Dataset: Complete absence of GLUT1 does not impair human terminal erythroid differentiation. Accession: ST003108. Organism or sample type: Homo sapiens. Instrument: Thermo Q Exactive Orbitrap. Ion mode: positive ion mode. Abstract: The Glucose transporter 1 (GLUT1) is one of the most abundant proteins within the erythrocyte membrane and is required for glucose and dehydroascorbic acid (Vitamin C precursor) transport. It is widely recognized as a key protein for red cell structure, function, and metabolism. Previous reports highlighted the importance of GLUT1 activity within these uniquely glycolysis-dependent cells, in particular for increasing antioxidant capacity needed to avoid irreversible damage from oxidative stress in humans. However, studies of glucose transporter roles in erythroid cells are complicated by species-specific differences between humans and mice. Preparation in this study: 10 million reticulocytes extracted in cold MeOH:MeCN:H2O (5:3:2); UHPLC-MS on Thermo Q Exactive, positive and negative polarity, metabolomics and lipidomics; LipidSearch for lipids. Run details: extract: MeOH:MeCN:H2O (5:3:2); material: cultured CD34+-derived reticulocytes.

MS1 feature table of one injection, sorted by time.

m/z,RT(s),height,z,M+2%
162.076,63,1.1e4,-,-
149.953,63,1.0e4,-,-
122.071,64,3.6e4,-,-
168.065,64,1.9e4,-,-
205.090,64,1.7e4,-,-
138.066,64,9.6e3,-,-
100.040,64,1.2e5,-,-
100.064,64,4.0e4,-,-
85.040,64,2.6e4,-,-
93.037,64,9.1e3,-,-
207.985,65,1.1e4,-,-
239.237,65,9.8e3,-,-
122.060,65,8.7e3,-,-
391.284,66,1.4e5,1,-
405.009,66,1.1e5,-,-
111.092,66,2.7e4,-,-
84.064,66,1.4e4,-,-
742.195,66,1.3e4,1,-
363.041,66,1.2e4,-,-
119.082,66,9.6e3,-,-
82.538,66,1.6e5,-,-
85.077,66,1.3e5,-,-
99.014,66,4.4e4,-,-
140.951,66,3.1e4,-,-
143.040,66,2.6e4,-,-
593.157,66,1.1e4,-,-
87.506,66,1.1e4,-,-
112.051,66,1.1e4,-,-
113.035,66,1.0e4,-,-
123.041,66,1.0e4,-,-
111.985,66,9.2e3,-,-
138.995,66,9.1e3,-,-
141.066,66,9.1e3,-,-
116.962,66,8.8e3,-,-
526.953,67,1.1e4,-,-
142.086,67,8.9e3,-,-
110.522,68,1.1e4,-,-
89.072,69,9.7e3,-,-
128.107,69,8.2e3,-,-
83.537,69,2.9e4,-,-
86.007,69,1.7e4,-,-
159.083,69,1.1e4,-,-
200.079,69,1.1e4,-,-
159.962,69,1.0e4,-,-
436.342,70,1.9e4,-,-
125.964,70,1.7e4,-,-
422.159,70,1.3e4,-,-
238.129,70,1.1e4,-,-
106.050,70,9.1e3,-,-
115.087,70,8.9e3,-,-
151.075,70,8.3e3,-,-
126.972,70,5.2e4,-,-
96.045,70,1.3e4,-,-
87.506,70,1.3e4,-,-
148.932,70,1.1e4,-,-
140.011,70,8.8e3,-,-
759.222,71,8.3e3,-,-
111.985,71,7.9e3,-,-
378.132,72,2.4e4,-,-
98.956,72,1.1e4,-,-
186.112,72,1.1e4,-,-
116.962,72,1.0e4,-,-
128.971,72,1.1e4,-,-
78.998,72,1.1e4,-,-
141.979,73,2.2e4,-,-
247.129,73,1.9e4,-,-
299.061,73,1.5e4,-,-
67.055,73,1.1e4,-,-
87.506,73,1.1e4,-,-
519.241,73,1.2e4,-,-
141.066,74,7.9e3,-,-
125.003,74,1.1e4,-,-
164.995,75,1.0e4,-,-
169.977,75,9.7e3,-,-
117.055,75,9.0e3,-,-
324.217,75,8.0e3,-,-
74.069,75,7.9e3,-,-
108.518,76,1.0e4,-,-
71.050,76,9.3e3,-,-
85.085,76,8.6e3,-,-
133.101,76,8.5e3,-,-
89.072,76,7.9e3,-,-
122.019,77,1.9e4,-,-
145.104,77,1.4e4,-,-
251.106,77,1.1e4,-,-
239.237,77,9.0e3,-,-
229.180,77,8.6e3,-,-
154.967,77,5.0e4,-,-
402.130,77,4.3e4,-,-
179.990,77,1.5e4,-,-
144.138,77,1.2e4,-,-
520.139,77,1.2e4,-,-
157.974,77,9.8e3,-,-
281.946,77,9.3e3,-,-
88.113,77,8.9e3,-,-
184.961,77,7.9e3,-,-
140.986,77,7.5e3,-,-
91.058,78,1.4e4,-,-
197.154,78,9.4e3,-,-
152.047,78,8.7e3,-,-
684.202,78,8.4e3,-,-
225.043,79,1.3e4,-,-
131.107,79,1.0e4,-,-
116.977,79,1.0e4,-,-
243.026,79,5.8e4,-,-
88.969,79,9.5e3,-,-
129.935,79,8.3e3,-,-
411.972,79,7.8e3,-,-
167.090,80,4.0e4,-,-
121.972,80,3.3e4,-,-
82.015,80,2.7e4,-,-
137.964,80,2.3e4,-,-
149.060,80,1.8e4,-,-
71.530,80,1.1e4,-,-
481.956,80,9.0e3,-,-
239.149,80,8.0e3,-,-
96.515,80,1.8e4,-,-
110.522,81,1.2e4,-,-
167.071,81,9.4e3,-,-
334.071,81,7.5e3,-,-
158.003,82,2.7e5,-,-
322.992,82,1.6e5,1,-
209.092,82,1.0e4,-,-
217.066,82,9.7e3,-,-
155.070,82,7.2e3,-,-
70.013,82,1.5e5,-,-
84.960,82,5.9e4,-,-
99.014,82,4.0e4,-,-
102.013,82,3.2e4,-,-
155.974,82,2.5e4,-,-
131.049,82,1.0e4,-,-
112.007,82,9.9e3,-,-
115.051,82,8.4e3,-,-
130.008,83,8.2e4,-,-
167.013,83,1.3e4,-,-
122.060,83,9.1e3,-,-
116.962,83,8.8e3,-,-
137.060,83,8.4e3,-,-
71.030,83,6.6e4,-,-
120.024,83,5.3e4,-,-
279.091,83,1.8e4,-,-
100.933,83,9.8e3,-,-
118.066,83,8.7e3,-,-
150.044,83,7.6e3,-,-
132.004,84,1.9e4,-,-
91.028,84,1.0e4,-,-
100.025,84,1.5e4,-,-
145.035,84,1.4e4,-,-
186.185,84,7.9e3,-,-
275.106,85,6.8e4,-,-
280.162,85,1.0e4,-,-
213.185,85,7.9e3,-,-
128.019,85,4.0e4,-,-
103.039,85,1.0e4,-,-
429.088,85,7.9e3,-,-
111.117,85,7.4e3,-,-
206.067,86,1.1e4,-,-
87.506,86,1.0e4,-,-
103.087,86,7.9e3,-,-
243.170,86,1.4e4,-,-
96.962,86,1.1e4,-,-
125.986,87,9.7e4,-,-
148.018,87,1.4e4,-,-
150.014,87,1.1e4,-,-
163.998,87,9.8e3,-,-
106.992,88,4.2e4,-,-
142.111,88,3.4e4,-,-
227.164,88,1.7e4,-,-
143.997,88,1.6e4,-,-
149.967,88,1.5e4,-,-
72.029,88,1.4e4,-,-
121.966,88,1.3e4,-,-
157.086,88,1.1e4,-,-
217.960,88,1.1e4,-,-
184.144,88,1.0e4,-,-
79.520,88,1.0e4,-,-
759.222,88,9.7e3,-,-
555.176,88,8.9e3,-,-
180.990,88,8.3e3,-,-
157.974,88,7.9e3,-,-
426.991,88,1.1e4,-,-
331.284,88,1.0e4,-,-
151.075,88,9.1e3,-,-
190.993,89,1.9e4,-,-
269.211,89,9.1e3,-,-
151.035,90,2.7e4,-,-
238.928,90,1.0e4,-,-
197.060,90,1.0e4,-,-
380.256,90,9.1e3,-,-
79.019,90,2.0e5,-,-
162.998,90,1.1e5,-,-
116.966,90,4.3e4,-,-
99.014,90,4.2e4,-,-
99.532,90,1.7e4,-,-
435.949,90,8.6e3,-,-
112.087,91,1.3e5,-,-
112.956,91,2.1e4,-,-
176.013,91,1.7e4,-,-
161.003,91,1.5e4,-,-
162.002,91,1.2e4,-,-
